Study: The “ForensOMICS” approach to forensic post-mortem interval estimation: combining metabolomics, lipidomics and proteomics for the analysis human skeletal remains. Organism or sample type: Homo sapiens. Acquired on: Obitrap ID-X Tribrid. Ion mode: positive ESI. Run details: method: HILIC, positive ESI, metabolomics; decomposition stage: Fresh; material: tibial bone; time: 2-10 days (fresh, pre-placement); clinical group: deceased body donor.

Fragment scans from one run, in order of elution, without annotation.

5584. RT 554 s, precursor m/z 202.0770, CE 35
65.9939, 3.4; 97.8567, 3.2; 109.1145, 3.4; 185.9938, 3.5; 202.0768, 100.0

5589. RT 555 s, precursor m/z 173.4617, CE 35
71.8760, 97.7; 83.9826, 100.0; 92.9615, 99.6; 125.9523, 93.8

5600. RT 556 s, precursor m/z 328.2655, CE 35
75.0256, 80.8; 78.0896, 33.6; 89.0591, 44.7; 93.0358, 66.5; 98.9836, 100.0; 100.0691, 40.6; 108.9068, 34.7; 150.0981, 32.9; 155.0171, 32.1; 188.0920, 37.5; 198.9427, 32.3; 204.1948, 36.2; 206.0751, 44.9; 283.1739, 46.5; 294.8860, 36.2; 304.2281, 39.4

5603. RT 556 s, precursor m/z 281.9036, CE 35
87.0437, 26.5; 87.1021, 19.3; 90.9760, 100.0; 121.1053, 19.4; 163.9011, 24.6; 219.9995, 20.6

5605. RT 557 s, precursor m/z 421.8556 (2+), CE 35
104.0519, 14.7; 113.2921, 14.3; 127.3556, 14.7; 127.8224, 15.3; 147.0789, 20.7; 168.5263, 19.9; 173.4545, 43.0; 173.4635, 100.0; 181.7498, 18.5; 183.7246, 19.2; 213.2591, 17.6; 234.8798, 20.6; 258.8927, 26.6; 306.3843, 21.7; 307.8620, 28.8; 307.8829, 24.7; 325.8731, 81.7; 340.8845, 19.9; 365.8662, 22.1; 538.1684, 24.4; 708.7233, 20.9; 792.8628, 22.6

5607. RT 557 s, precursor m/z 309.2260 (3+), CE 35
113.9464, 31.2; 128.1134, 36.3; 144.9151, 37.3; 147.3321, 41.8; 147.3516, 69.2; 147.3606, 89.8; 147.3698, 41.7; 147.3787, 59.0; 159.9034, 48.4; 172.4815, 44.6; 173.4564, 83.4; 173.4640, 100.0; 189.5646, 44.6; 197.4094, 48.6; 208.0176, 48.7; 311.2660, 46.2; 343.4250, 47.4; 384.4761, 64.4; 455.2488, 52.8; 468.9510, 58.2; 568.3831, 48.7; 876.5851, 56.3

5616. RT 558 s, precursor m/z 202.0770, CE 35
62.0595, 3.3; 125.8869, 3.1; 173.1902, 3.1; 202.0767, 100.0

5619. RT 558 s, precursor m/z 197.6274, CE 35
58.0647, 72.7; 91.0536, 100.0; 98.9277, 29.4; 115.9018, 26.7; 155.0844, 46.2

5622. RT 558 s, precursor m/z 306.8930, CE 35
59.0524, 61.8; 83.9080, 57.9; 90.9759, 100.0; 171.9994, 55.7; 183.0986, 70.8; 219.1730, 72.1; 255.9963, 67.2; 263.1386, 61.1

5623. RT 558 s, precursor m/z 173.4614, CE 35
50.2370, 19.3; 52.7436, 17.9; 55.0955, 19.4; 69.4549, 18.1; 84.0424, 18.0; 85.8546, 17.7; 101.5373, 18.9; 157.9449, 20.1; 173.4615, 100.0

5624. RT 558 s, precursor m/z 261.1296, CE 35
56.8858, 27.8; 59.1015, 21.4; 65.4749, 22.7; 73.1686, 23.7; 88.4128, 20.8; 92.5519, 23.3; 173.4607, 100.0; 196.4154, 27.6; 221.8478, 24.5; 223.5242, 22.8; 261.1288, 60.7

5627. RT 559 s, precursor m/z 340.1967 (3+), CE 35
100.1076, 13.9; 102.8325, 16.5; 104.9945, 14.3; 109.5806, 15.1; 113.2052, 17.1; 115.0860, 29.8; 117.0100, 16.1; 121.7742, 16.3; 129.2020, 18.8; 134.8314, 18.1; 139.4666, 20.7; 141.1015, 34.5; 172.1071, 40.5; 173.4603, 100.0; 238.7147, 22.2; 244.3544, 21.0; 301.3327, 30.7; 305.8985, 22.4; 325.8232, 22.2; 340.1969, 60.5; 392.6681, 28.5; 474.5890, 31.2

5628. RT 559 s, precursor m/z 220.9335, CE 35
56.9695, 29.4; 78.0581, 30.3; 90.9762, 100.0; 108.8480, 31.5; 128.1049, 30.8; 206.1752, 33.6

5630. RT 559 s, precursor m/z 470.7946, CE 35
69.9439, 74.5; 82.9583, 80.7; 87.8793, 80.8; 91.0416, 70.8; 299.3094, 84.8; 326.1233, 80.6; 363.7892, 100.0; 394.1652, 83.9

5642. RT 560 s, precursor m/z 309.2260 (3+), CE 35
106.2031, 30.3; 122.4211, 33.0; 123.4613, 31.8; 133.5558, 37.6; 147.3410, 44.3; 147.3496, 71.9; 147.3587, 100.0; 147.3682, 59.9; 147.3774, 56.8; 153.5791, 37.0; 154.0849, 40.8; 173.4626, 98.5; 174.6652, 45.2; 190.7312, 42.9; 222.7154, 44.7; 225.6256, 48.2; 227.1152, 43.7; 345.8152, 50.5; 348.6261, 50.8; 576.2393, 45.9; 840.2893, 56.1; 844.0147, 53.0

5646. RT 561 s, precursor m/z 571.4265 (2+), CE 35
107.0339, 44.2; 109.3334, 37.0; 135.5859, 40.8; 144.0064, 44.1; 153.5392, 38.0; 157.8989, 44.6; 162.5719, 45.9; 166.1702, 47.0; 170.6969, 41.8; 173.4552, 55.1; 173.4628, 100.0; 186.0317, 45.9; 197.7642, 44.8; 265.1355, 55.7; 285.7725, 51.6; 300.9473, 49.3; 308.9269, 49.9; 442.8433, 52.4; 998.5472, 58.5

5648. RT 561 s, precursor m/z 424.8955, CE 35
71.1040, 31.5; 86.8967, 34.2; 89.0594, 44.5; 90.0098, 36.4; 90.9760, 100.0; 212.2166, 43.0; 219.1963, 35.2; 220.9336, 88.3; 282.9850, 36.5; 288.9214, 94.1; 366.0629, 41.9

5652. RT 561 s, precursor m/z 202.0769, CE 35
56.8462, 3.3; 58.6686, 2.9; 62.3206, 3.0; 64.8514, 3.9; 65.6822, 3.0; 69.8392, 3.6; 80.2465, 3.6; 84.7228, 4.2; 121.5526, 4.0; 130.0328, 4.2; 171.5064, 3.8; 173.4606, 13.7; 185.6571, 3.8; 202.0768, 100.0

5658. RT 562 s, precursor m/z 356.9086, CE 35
69.9277, 27.6; 87.1040, 22.0; 88.9150, 21.6; 90.9760, 100.0; 220.9333, 69.6; 223.0331, 25.1; 288.9203, 29.3; 289.1115, 30.8; 296.2931, 27.6; 353.7118, 26.6

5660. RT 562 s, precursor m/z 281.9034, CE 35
80.7033, 20.1; 86.7424, 19.3; 90.9760, 100.0; 110.6860, 19.2; 110.6907, 19.0; 143.2368, 18.3; 172.6268, 22.4; 173.4566, 35.4; 173.4650, 49.0; 204.3690, 19.3; 226.6622, 19.4; 239.4751, 18.1; 241.3500, 19.8

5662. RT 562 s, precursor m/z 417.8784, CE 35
64.0272, 13.1; 83.9296, 14.3; 90.9761, 100.0; 120.0645, 14.4; 125.1262, 13.6; 281.9033, 18.5; 326.6891, 15.6; 398.0702, 14.9

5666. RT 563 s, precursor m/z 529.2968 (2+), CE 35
104.3014, 9.2; 117.5404, 13.7; 119.7079, 12.3; 127.5488, 12.6; 135.4328, 14.1; 143.1170, 28.9; 145.3338, 15.7; 153.7050, 20.4; 171.1116, 32.6; 173.0914, 59.9; 173.4609, 100.0; 173.7372, 15.0; 192.9204, 17.1; 240.1334, 48.3; 339.2020, 70.3; 357.2120, 44.8; 388.4602, 18.5; 398.4043, 21.0; 544.2781, 20.4; 582.9955, 18.6; 803.2621, 20.7; 882.0420, 23.2

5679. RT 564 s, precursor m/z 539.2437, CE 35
84.9576, 29.8; 284.9374, 32.5; 296.1231, 96.0; 330.6754, 30.3; 359.1677, 36.6; 367.1604, 100.0; 424.1809, 45.2; 428.1554, 35.6; 452.6735, 31.2

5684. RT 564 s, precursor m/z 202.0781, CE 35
67.2241, 3.9; 84.0130, 3.2; 137.3309, 2.9; 140.1853, 3.1; 173.4554, 6.4; 173.4641, 7.5; 182.3155, 3.1; 202.0767, 100.0

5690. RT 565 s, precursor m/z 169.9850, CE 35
53.3824, 9.4; 53.9576, 7.9; 55.4543, 8.6; 62.4528, 7.7; 70.8653, 11.7; 87.7296, 8.4; 105.3298, 8.2; 169.9850, 100.0

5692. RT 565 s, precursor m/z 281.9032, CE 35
75.1031, 14.5; 89.7610, 17.1; 90.5035, 14.9; 90.9760, 56.5; 98.8136, 15.2; 129.6093, 15.1; 147.7599, 19.0; 154.2659, 16.4; 173.4603, 100.0; 210.6111, 17.8; 272.6360, 16.1

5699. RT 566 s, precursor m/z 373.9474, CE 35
154.9322, 5.1; 169.9850, 100.0; 173.8122, 5.5; 227.0120, 6.7; 237.9720, 20.8; 279.8633, 5.4; 302.3732, 5.5; 305.9594, 8.8; 311.8302, 4.7; 358.2990, 4.7

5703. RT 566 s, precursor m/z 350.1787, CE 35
90.9762, 11.4; 107.0869, 8.5; 205.0579, 13.5; 206.0161, 7.5; 347.1978, 6.7; 350.1794, 100.0

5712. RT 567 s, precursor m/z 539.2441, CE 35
85.0653, 39.7; 85.1080, 40.7; 89.0592, 62.9; 167.9912, 41.4; 169.9850, 99.6; 244.1287, 53.3; 291.1793, 51.4; 296.1230, 100.0; 307.6927, 46.9; 307.7425, 54.0; 367.1598, 74.8; 528.9195, 52.1

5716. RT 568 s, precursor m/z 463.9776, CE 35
89.0593, 4.4; 98.1089, 2.6; 113.0972, 2.8; 160.0325, 2.4; 169.9849, 100.0; 207.8509, 2.6; 244.2294, 2.5; 316.9812, 46.3; 378.0796, 2.5; 463.9770, 6.3
